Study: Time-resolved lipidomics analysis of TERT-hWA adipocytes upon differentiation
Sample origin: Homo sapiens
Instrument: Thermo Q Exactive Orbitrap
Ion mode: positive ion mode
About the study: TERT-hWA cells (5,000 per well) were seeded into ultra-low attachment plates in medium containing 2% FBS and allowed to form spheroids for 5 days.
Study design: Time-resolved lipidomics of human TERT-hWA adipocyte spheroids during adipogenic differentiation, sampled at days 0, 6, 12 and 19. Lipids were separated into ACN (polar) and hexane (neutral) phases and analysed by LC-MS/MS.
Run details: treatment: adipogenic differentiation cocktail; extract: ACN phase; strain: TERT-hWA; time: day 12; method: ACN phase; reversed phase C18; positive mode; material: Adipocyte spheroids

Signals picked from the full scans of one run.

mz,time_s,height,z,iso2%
333.300,1621,1.1e5,-,-
297.169,1621,9.1e4,-,-
498.401,1621,5.5e4,-,-
389.269,1621,5.3e4,-,-
279.232,1623,1.6e5,-,-
314.196,1623,1.5e5,-,-
546.344,1623,1.4e5,-,-
332.207,1623,1.3e5,-,-
255.196,1623,1.2e5,-,-
476.419,1623,6.8e4,-,-
594.602,1623,6.7e4,-,-
555.466,1623,6.1e4,-,-
336.238,1623,5.4e4,-,-
300.254,1623,5.3e4,-,-
389.112,1623,4.8e4,-,-
321.241,1626,8.3e4,-,-
332.840,1626,6.8e4,-,-
585.450,1626,6.8e4,-,-
352.234,1626,6.0e4,-,-
273.139,1626,5.8e4,-,-
279.194,1626,5.7e4,-,-
387.136,1626,5.6e4,-,-
300.202,1629,1.5e5,-,-
293.196,1629,8.8e4,-,-
407.280,1629,7.6e4,-,-
378.321,1629,6.5e4,-,-
405.264,1629,5.8e4,-,-
833.242,1629,5.6e4,-,-
281.211,1629,5.5e4,-,-
280.176,1629,4.9e4,-,-
448.351,1631,7.6e4,-,-
272.222,1631,6.7e4,-,-
665.461,1631,6.4e4,-,-
316.212,1631,6.1e4,-,-
418.244,1631,5.6e4,-,-
278.160,1631,5.4e4,-,-
538.164,1634,7.5e4,-,-
493.445,1634,7.1e4,-,-
257.175,1634,6.7e4,-,-
334.837,1634,6.1e4,-,-
328.248,1634,6.0e4,-,-
338.342,1634,4.9e4,-,-
285.206,1634,4.9e4,-,-
524.396,1634,4.9e4,-,-
291.194,1634,4.7e4,-,-
364.233,1637,8.7e4,-,-
464.293,1637,7.6e4,-,-
377.269,1637,7.1e4,-,-
252.051,1637,6.6e4,-,-
560.424,1637,5.9e4,-,-
391.311,1637,5.9e4,-,-
290.953,1637,5.9e4,-,-
292.176,1637,5.3e4,-,-
336.202,1639,1.3e5,-,-
470.246,1639,1.0e5,-,-
310.223,1639,8.9e4,-,-
283.190,1639,8.2e4,-,-
456.847,1639,7.2e4,-,-
456.230,1639,6.7e4,-,-
322.869,1639,6.3e4,-,-
408.332,1639,5.9e4,-,-
688.201,1639,5.9e4,-,-
265.180,1642,1.2e5,-,-
253.142,1642,1.2e5,-,-
270.279,1642,1.1e5,-,-
638.657,1642,6.4e4,-,-
468.873,1642,5.7e4,-,-
428.129,1642,5.5e4,-,-
364.257,1642,5.5e4,-,-
395.357,1644,1.4e5,-,-
374.327,1644,8.1e4,-,-
264.910,1644,7.8e4,-,-
666.688,1644,6.2e4,-,-
682.807,1644,5.4e4,-,-
364.175,1644,4.9e4,-,-
352.306,1647,1.3e5,-,-
433.332,1647,1.3e5,-,-
479.394,1647,1.1e5,-,-
555.177,1647,5.9e4,-,-
300.254,1647,4.6e4,-,-
346.223,1650,8.3e4,-,-
420.260,1650,7.5e4,-,-
346.032,1650,4.9e4,-,-
290.160,1652,1.1e5,-,-
295.227,1652,1.1e5,-,-
315.150,1652,8.3e4,-,-
341.267,1652,5.6e4,-,-
302.159,1652,5.2e4,-,-
307.152,1652,5.1e4,-,-
450.358,1655,1.5e5,-,-
628.500,1655,1.1e5,-,-
469.394,1655,1.0e5,-,-
260.194,1655,9.2e4,-,-
303.290,1655,8.8e4,-,-
311.221,1655,6.8e4,-,-
288.217,1655,6.7e4,-,-
524.835,1655,6.3e4,-,-
307.304,1655,5.1e4,-,-
315.253,1658,1.6e5,-,-
553.198,1658,8.3e4,-,-
276.181,1658,8.0e4,-,-
261.131,1658,6.5e4,-,-
360.202,1658,6.1e4,-,-
585.477,1658,5.3e4,-,-
384.347,1658,5.1e4,-,-
299.185,1658,4.9e4,-,-
258.207,1658,4.9e4,-,-
462.147,1660,7.1e4,-,-
325.292,1660,5.1e4,-,-
274.165,1663,1.5e5,-,-
277.142,1663,1.2e5,-,-
644.495,1663,1.1e5,-,-
400.234,1663,9.7e4,-,-
386.919,1663,7.2e4,-,-
628.194,1663,5.8e4,-,-
344.035,1663,5.5e4,-,-
415.878,1663,5.0e4,-,-
283.175,1666,7.2e4,-,-
353.194,1666,6.9e4,-,-
344.866,1668,1.4e5,-,-
339.142,1668,1.4e5,-,-
260.150,1668,1.1e5,-,-
330.170,1668,8.9e4,-,-
299.258,1668,8.6e4,-,-
750.559,1668,7.4e4,-,-
276.217,1668,7.3e4,-,-
330.264,1668,5.6e4,-,-
326.269,1671,9.4e4,-,-
256.176,1671,9.1e4,-,-
347.890,1671,7.9e4,-,-
297.206,1671,5.6e4,-,-
586.453,1671,5.5e4,-,-
329.211,1671,5.2e4,-,-
276.262,1671,5.1e4,-,-
360.238,1671,4.9e4,-,-
320.872,1673,9.8e4,3,-
351.330,1673,9.1e4,-,-
278.132,1673,8.3e4,-,-
391.258,1673,6.9e4,-,-
362.227,1673,6.8e4,-,-
381.341,1673,6.6e4,-,-
322.296,1673,5.0e4,-,-
251.126,1676,1.3e5,-,-
262.165,1676,1.3e5,-,-
288.225,1676,8.7e4,-,-
498.401,1676,5.9e4,-,-
327.382,1676,5.8e4,-,-
344.228,1679,1.3e5,-,-
366.264,1679,1.3e5,-,-
480.158,1679,8.1e4,-,-
348.202,1679,7.7e4,-,-
563.371,1679,7.3e4,-,-
353.230,1679,5.8e4,-,-
287.148,1679,5.1e4,-,-
261.243,1681,1.5e5,-,-
255.121,1681,9.0e4,-,-
292.176,1681,5.9e4,-,-
350.218,1681,4.9e4,-,-
306.191,1684,8.3e4,-,-
286.202,1684,8.0e4,-,-
541.451,1684,7.7e4,-,-
268.199,1684,6.6e4,-,-
371.101,1684,6.2e4,-,-
688.522,1684,5.8e4,-,-
291.157,1684,5.5e4,-,-
405.264,1684,5.3e4,-,-
305.172,1684,5.0e4,-,-
411.173,1687,1.2e5,-,-
253.216,1687,9.0e4,-,-
274.189,1687,7.5e4,-,-
601.472,1687,6.7e4,-,-
289.178,1687,5.8e4,-,-
273.139,1687,5.5e4,-,-
563.822,1687,5.3e4,-,-
336.238,1687,5.2e4,-,-
267.232,1689,6.8e4,-,-
305.252,1692,1.2e5,-,-
311.184,1692,8.8e4,-,-
304.212,1692,6.0e4,-,-
429.844,1692,5.4e4,-,-
557.446,1695,8.4e4,-,-
320.243,1695,7.9e4,-,-
389.346,1695,7.8e4,-,-
355.173,1695,6.9e4,-,-
380.228,1695,6.7e4,-,-
334.295,1695,6.6e4,-,-
272.259,1695,6.0e4,-,-
291.194,1695,4.7e4,-,-
304.176,1697,1.2e5,-,-
367.210,1697,6.5e4,-,-
378.321,1697,5.4e4,-,-
307.304,1697,5.0e4,-,-
468.872,1697,5.0e4,-,-
477.333,1700,6.2e4,-,-
316.212,1700,6.0e4,-,-
659.514,1700,5.5e4,-,-
263.164,1700,5.4e4,-,-
280.176,1700,5.3e4,-,-
301.901,1702,1.0e5,-,-
374.218,1702,4.6e4,-,-
